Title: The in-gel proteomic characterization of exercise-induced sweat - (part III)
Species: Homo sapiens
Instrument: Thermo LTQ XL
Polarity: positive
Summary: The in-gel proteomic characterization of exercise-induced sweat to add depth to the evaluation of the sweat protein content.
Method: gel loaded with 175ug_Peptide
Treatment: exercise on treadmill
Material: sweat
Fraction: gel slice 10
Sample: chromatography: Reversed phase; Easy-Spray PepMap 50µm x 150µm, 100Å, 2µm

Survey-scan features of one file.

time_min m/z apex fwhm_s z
5.60 367.836 3.8e2 14 -
5.60 374.886 3.2e2 11 -
5.64 442.847 6.4e2 15 -
5.65 362.026 7.0e2 9 -
5.68 376.844 6.0e2 23 -
5.75 366.849 6.6e2 68 -
5.75 394.301 6.1e2 20 -
5.76 430.838 5.4e2 16 -
5.83 354.871 8.1e2 14 -
5.91 371.883 8.3e2 32 -
5.91 490.055 6.4e2 16 -
5.91 386.893 5.4e2 17 -
5.91 372.880 5.2e2 60 -
5.94 358.873 5.1e2 18 -
5.97 354.836 4.7e2 17 -
5.99 379.830 4.4e2 18 -
6.03 420.864 8.2e2 57 -
6.05 352.922 9.2e2 25 -
6.05 534.971 6.2e2 12 -
6.05 386.852 4.2e2 14 -
6.10 563.075 7.8e2 15 -
6.10 477.001 4.6e2 11 -
6.13 390.827 5.1e2 19 -
6.16 430.838 6.4e2 27 -
6.16 423.886 4.4e2 14 -
6.18 432.857 6.9e2 16 -
6.21 394.845 7.1e2 30 -
6.23 385.847 5.5e2 35 -
6.23 444.813 4.4e2 23 -
6.23 386.855 4.4e2 27 -
6.26 374.832 6.3e2 19 -
6.26 377.900 5.3e2 19 -
6.28 418.869 5.7e2 39 -
6.84 417.034 1.6e3 66 -
6.86 362.025 8.2e2 15 -
6.86 352.794 4.1e2 33 -
6.89 420.992 2.0e3 53 -
6.92 505.104 6.3e2 74 -
6.95 372.102 5.6e2 63 -
6.95 394.347 3.7e2 30 -
